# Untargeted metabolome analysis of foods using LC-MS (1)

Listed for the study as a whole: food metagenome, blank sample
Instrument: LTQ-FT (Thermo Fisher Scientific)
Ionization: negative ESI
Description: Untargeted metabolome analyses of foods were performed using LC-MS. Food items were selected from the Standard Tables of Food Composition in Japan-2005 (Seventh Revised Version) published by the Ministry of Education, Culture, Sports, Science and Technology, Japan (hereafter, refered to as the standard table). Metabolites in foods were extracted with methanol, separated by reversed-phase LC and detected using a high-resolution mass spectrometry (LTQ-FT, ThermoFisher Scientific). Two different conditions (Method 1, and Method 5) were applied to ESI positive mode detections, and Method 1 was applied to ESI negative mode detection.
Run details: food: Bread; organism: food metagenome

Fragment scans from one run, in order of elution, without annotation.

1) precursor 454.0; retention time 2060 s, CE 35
strong (>30%): 418.1
medium (5-30%): 354.0 416.2
weak (<5%): 318.1 409.3 436.3

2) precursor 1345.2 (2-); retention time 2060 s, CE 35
strong (>30%): 1330.5
medium (5-30%): 653.3 1220.5 1228.9 1237.8 1298.3 1313.1 1313.7 1314.9 1321.3 1322.8 1935.4 1971.8 1989.0 1990.0
weak (<5%): 1127.2 1161.5 1165.7 1281.6 1283.2 1283.8 1285.6 1286.4 1289.6 1295.7 1324.2 1327.5 1768.8

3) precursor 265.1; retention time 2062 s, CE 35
strong (>30%): 165.0

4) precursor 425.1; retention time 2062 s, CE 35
strong (>30%): 241.0
medium (5-30%): 240.4 410.2
weak (<5%): 138.9 181.1 184.0 223.0 245.2 335.1 379.1 381.0 398.1

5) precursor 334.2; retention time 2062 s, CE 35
strong (>30%): 245.2
medium (5-30%): 153.0 187.2 290.2 315.9
weak (<5%): 164.0 198.2 200.8 262.2 273.3 288.1 291.4 295.9 298.1

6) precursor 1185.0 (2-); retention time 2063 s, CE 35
strong (>30%): 1163.0
medium (5-30%): 1132.0 1139.1 1141.0 1148.0 1154.0
weak (<5%): 1096.9 1103.0 1119.0 1154.6 1166.2

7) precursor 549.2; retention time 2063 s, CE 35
strong (>30%): 502.9 530.8 531.6
medium (5-30%): 219.0 220.4 254.2 261.0 275.9 281.0 387.1 403.0 420.3 428.2 447.3 451.1 458.7 478.7 485.1 499.2 503.6 504.4 505.5 510.9 513.0 518.4 519.0 526.9 540.4

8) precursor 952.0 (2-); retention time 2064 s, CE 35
strong (>30%): 759.9 760.6 921.0 921.6 930.3
medium (5-30%): 641.3 681.4 685.5 703.6 716.1 729.0 737.9 738.5 745.0 831.1 846.2 878.5 884.6 899.5 906.5 908.3 915.4 928.1 928.8 931.1 934.2 937.2
weak (<5%): 682.2

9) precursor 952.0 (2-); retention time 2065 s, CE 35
strong (>30%): 738.1 760.0 921.2 930.0 930.6
medium (5-30%): 681.4 703.5 716.0 729.3 760.6 786.4 809.1 831.1 846.2 899.3 906.0 928.0 934.4 937.3
weak (<5%): 597.4 641.4 714.1 723.0 732.0 823.9 907.9 928.6 1520.8

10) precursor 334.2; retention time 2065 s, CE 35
strong (>30%): 245.1
medium (5-30%): 153.0 290.1 298.0 316.2
weak (<5%): 171.3 198.2 259.3 272.4 273.2 275.9 288.0

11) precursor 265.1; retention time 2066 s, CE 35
strong (>30%): 165.1
weak (<5%): 221.1

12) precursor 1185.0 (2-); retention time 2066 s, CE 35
strong (>30%): 1163.0
medium (5-30%): 1094.3 1097.1 1119.1 1132.0 1141.0 1148.1 1154.0 1166.0
weak (<5%): 867.0 1101.7 1109.9 1128.0 1139.2 1152.9 1167.2 1992.2

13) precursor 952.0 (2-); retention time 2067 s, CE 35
strong (>30%): 738.1 760.2 921.3 930.3
medium (5-30%): 641.4 681.4 685.4 703.4 716.1 745.0 831.2 899.3 906.3 908.6 922.1 928.2 931.2 934.1 937.7
weak (<5%): 667.4 704.1 751.2 761.0 786.5 846.0 915.3 937.0 1182.4

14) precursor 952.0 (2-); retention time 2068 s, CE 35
strong (>30%): 738.1 760.1 921.0 921.6 930.0 930.7
medium (5-30%): 630.0 641.5 681.6 685.4 703.5 716.2 729.1 731.9 751.1 786.0 831.1 846.0 898.9 899.5 906.3 908.0 928.0 928.6 933.9 934.7 937.0 937.7

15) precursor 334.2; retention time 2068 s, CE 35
strong (>30%): 245.1
medium (5-30%): 153.0 290.2 316.1
weak (<5%): 187.1 221.2 272.1 273.2 288.1 291.0 315.2 317.2 319.0

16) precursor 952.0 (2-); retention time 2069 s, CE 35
strong (>30%): 760.2 921.4 930.5 931.3
medium (5-30%): 641.3 668.3 685.4 686.3 703.7 716.3 737.9 738.6 751.3 761.0 787.4 789.0 809.4 831.4 878.8 899.4 901.9 906.9 908.3 922.0 928.2 929.1 934.5 937.5

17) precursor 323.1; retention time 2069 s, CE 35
strong (>30%): 100.9 113.0 114.0 119.0 120.1 143.0 143.9 162.0 262.1 279.9
medium (5-30%): 102.1 125.1 131.0 132.1 149.1 161.0 178.9 180.1 182.7 209.0 210.1 234.1 252.0 277.2 277.9 287.1 288.0 306.1

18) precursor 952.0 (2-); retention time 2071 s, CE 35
strong (>30%): 759.9 921.2 930.2
medium (5-30%): 641.4 681.6 703.4 714.1 716.2 723.2 731.9 738.0 738.6 760.6 809.6 899.0 906.0 908.1 915.2 928.0 933.9 937.2
weak (<5%): 657.3 685.4 787.3 831.1 870.8 928.6 934.6

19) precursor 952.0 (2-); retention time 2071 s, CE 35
strong (>30%): 760.0 921.3 930.2
medium (5-30%): 641.4 681.6 685.3 703.6 716.2 723.1 736.2 738.2 751.5 761.0 809.6 831.0 846.3 878.9 893.0 899.5 901.9 908.3 928.0 928.6 931.2 934.3 937.5
weak (<5%): 682.4 922.1

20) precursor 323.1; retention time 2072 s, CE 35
strong (>30%): 102.0 112.9 114.0 119.0 119.9 130.9 161.0 178.9 280.0
medium (5-30%): 96.9 101.0 125.0 126.2 131.9 143.0 144.0 149.0 150.1 159.0 161.9 176.1 179.9 227.2 234.1 262.0 278.1 298.0 306.0

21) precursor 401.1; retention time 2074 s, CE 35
strong (>30%): 267.1
medium (5-30%): 249.1 383.2
weak (<5%): 275.0

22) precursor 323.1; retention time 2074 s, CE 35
strong (>30%): 100.9 114.0 118.9 162.0 280.0 306.1
medium (5-30%): 113.0 119.9 125.0 130.9 132.0 143.0 144.0 149.0 178.9 180.1 192.1 234.0 251.0 264.1 265.0 268.7 278.1 286.0 294.1 296.0 305.4 307.1

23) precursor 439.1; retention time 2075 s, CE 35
strong (>30%): 239.1 339.2
weak (<5%): 306.7 319.1 393.1 394.8 421.2

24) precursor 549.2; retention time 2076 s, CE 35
strong (>30%): 503.1 531.4
medium (5-30%): 340.9 442.7 505.9 506.5 507.3 532.3 540.7
weak (<5%): 179.1 237.4 286.1 375.4 377.2 385.6 387.0 417.4 445.6 458.7 459.6 462.3 474.6 489.8 534.8

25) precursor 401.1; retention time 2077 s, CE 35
strong (>30%): 267.1
medium (5-30%): 249.2 383.2
weak (<5%): 151.0 275.1

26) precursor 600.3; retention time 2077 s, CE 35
strong (>30%): 570.4
medium (5-30%): 313.3 424.3 552.4 582.3
weak (<5%): 295.3 541.5 554.0 564.5 571.4

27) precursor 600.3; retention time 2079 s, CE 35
strong (>30%): 570.4
medium (5-30%): 295.2 313.2 424.3 552.5 564.4 582.4
weak (<5%): 385.5 416.4 455.2

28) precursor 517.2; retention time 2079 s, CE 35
strong (>30%): 160.0 175.1 193.1 337.2
medium (5-30%): 178.1 179.1 192.4 216.9 295.1 307.2 341.2 355.2 383.4 427.2 436.3 443.1 479.1 499.2
weak (<5%): 203.1 304.3 319.3 381.2 451.2 469.2 473.0 474.2 480.8 500.3

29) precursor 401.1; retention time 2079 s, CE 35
strong (>30%): 267.2
medium (5-30%): 249.1 275.1 383.1
weak (<5%): 150.9 221.1 223.1 339.1 357.3

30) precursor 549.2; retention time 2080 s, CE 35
strong (>30%): 503.2 506.4 531.4
medium (5-30%): 179.1 229.2 237.2 251.1 331.3 335.1 340.6 345.1 386.0 405.1 416.3 417.4 423.3 429.3 459.5 472.3 478.2 488.9 500.3 505.2 507.4 512.7 529.3 532.4
weak (<5%): 482.3

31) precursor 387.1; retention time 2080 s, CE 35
strong (>30%): 249.0 267.1
medium (5-30%): 137.0 211.1 280.1 341.2 357.4
weak (<5%): 231.1 287.2 325.1 327.2 343.3 368.5 369.3

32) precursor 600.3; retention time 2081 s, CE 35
strong (>30%): 570.4
medium (5-30%): 313.3 424.4 552.4 582.2
weak (<5%): 295.4 385.5 554.5 564.0 571.5

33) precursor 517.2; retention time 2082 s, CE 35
strong (>30%): 160.0 175.1 192.9 337.2
medium (5-30%): 232.2 247.0 427.2 471.0 481.1 486.4 498.7
weak (<5%): 213.2 225.3 235.2 238.3 240.9 256.3 265.1 317.4 322.8 355.4 387.6 411.4 455.2 460.8 487.1 489.0 499.4

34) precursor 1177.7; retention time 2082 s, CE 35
strong (>30%): 1159.6
weak (<5%): 634.4

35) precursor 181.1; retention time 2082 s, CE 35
strong (>30%): 163.0
medium (5-30%): 135.0

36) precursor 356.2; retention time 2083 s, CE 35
strong (>30%): 225.1 338.3
medium (5-30%): 127.9 130.0 223.2
weak (<5%): 241.1 310.0 312.2 313.1

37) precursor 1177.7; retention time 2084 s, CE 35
strong (>30%): 1159.5
weak (<5%): 864.6 944.5

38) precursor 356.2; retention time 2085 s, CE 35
strong (>30%): 338.2
medium (5-30%): 128.0 223.1 225.1
weak (<5%): 130.0 241.2 312.2 320.1

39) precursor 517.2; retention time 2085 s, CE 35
strong (>30%): 160.0 175.0 193.0 337.2 499.2
medium (5-30%): 188.8 235.0 245.1 251.0 264.0 281.4 341.2 355.3 393.9 397.5 401.2 447.5 471.3
weak (<5%): 224.1 325.1 361.1 427.6 428.3 460.0 472.1 507.8

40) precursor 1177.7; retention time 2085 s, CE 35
strong (>30%): 1159.5 1160.6
weak (<5%): 634.3 635.5 893.5 944.4 945.7 1073.8 1097.3 1124.5 1148.6 1152.6 1156.0

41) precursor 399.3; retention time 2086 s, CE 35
strong (>30%): 382.4
medium (5-30%): 130.1 226.2 251.2 268.1 313.3 357.3
weak (<5%): 338.4 353.2 355.3 381.2

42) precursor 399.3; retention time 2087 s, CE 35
strong (>30%): 268.2 382.4
medium (5-30%): 130.0 226.2 251.2 313.3 357.4
weak (<5%): 129.0 355.3 363.6 381.2

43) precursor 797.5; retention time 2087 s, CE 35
strong (>30%): 412.3 442.3 767.7 779.4
medium (5-30%): 395.4 409.0 424.5 425.5 443.5 468.2 491.4 553.3 611.0 621.4 649.2 651.4 660.4 749.5 753.3 761.1 767.1
weak (<5%): 296.1 381.4 523.5 529.1 617.4 725.5 788.9

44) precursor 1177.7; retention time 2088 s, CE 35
strong (>30%): 1159.7
medium (5-30%): 944.4 1093.6 1155.1 1159.1
weak (<5%): 634.5 864.6 1096.3 1103.6 1120.2

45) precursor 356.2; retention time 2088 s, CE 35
strong (>30%): 338.2
medium (5-30%): 128.0 223.2 225.1
weak (<5%): 181.1 241.1 296.3 313.0

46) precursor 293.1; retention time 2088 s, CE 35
strong (>30%): 130.9
medium (5-30%): 88.9 112.9 173.1 203.0 233.0 275.1
weak (<5%): 101.0 119.0 128.0 143.1 181.0 185.0 248.8 249.8 257.0 258.0 263.2

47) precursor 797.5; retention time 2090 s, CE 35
strong (>30%): 412.4 442.3 767.5 779.4
medium (5-30%): 410.6 424.8 425.5 467.6 468.4 531.9 539.6 619.0 633.4 651.4 717.0 735.4 752.7 761.1 775.2
weak (<5%): 278.1 553.4 666.1 704.6 753.5 759.4 768.7 769.6 782.7

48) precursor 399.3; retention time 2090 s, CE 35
strong (>30%): 268.2 357.3 382.3
medium (5-30%): 130.1 226.2 251.2 313.5 353.1 355.2 381.3
weak (<5%): 298.4 303.1 312.7 327.1 338.3 340.1 369.3

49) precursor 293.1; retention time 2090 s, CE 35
strong (>30%): 131.0
medium (5-30%): 113.0 119.1 128.0 173.1 249.1 275.1
weak (<5%): 84.9 88.9 100.8 178.9 203.1 247.1 259.2 265.0

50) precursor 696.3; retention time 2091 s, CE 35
strong (>30%): 581.3 678.3
medium (5-30%): 241.2 321.3 339.3 355.2 436.3 542.5 551.9 563.8 564.5 579.4 606.3 615.3 634.2 651.0 660.4 679.2 680.6 681.5 687.0
weak (<5%): 340.4 452.4 582.9 608.3 627.9 641.9 649.9

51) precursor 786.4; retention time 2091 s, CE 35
strong (>30%): 768.5 769.4
medium (5-30%): 397.4 443.6 612.4 625.4 655.3 701.4 734.7 741.5 744.5 751.4 752.9 754.9 755.9 763.1 764.3 765.0 767.5
weak (<5%): 241.3 327.3 406.9 501.4 624.3 691.6 712.9 750.2 771.9
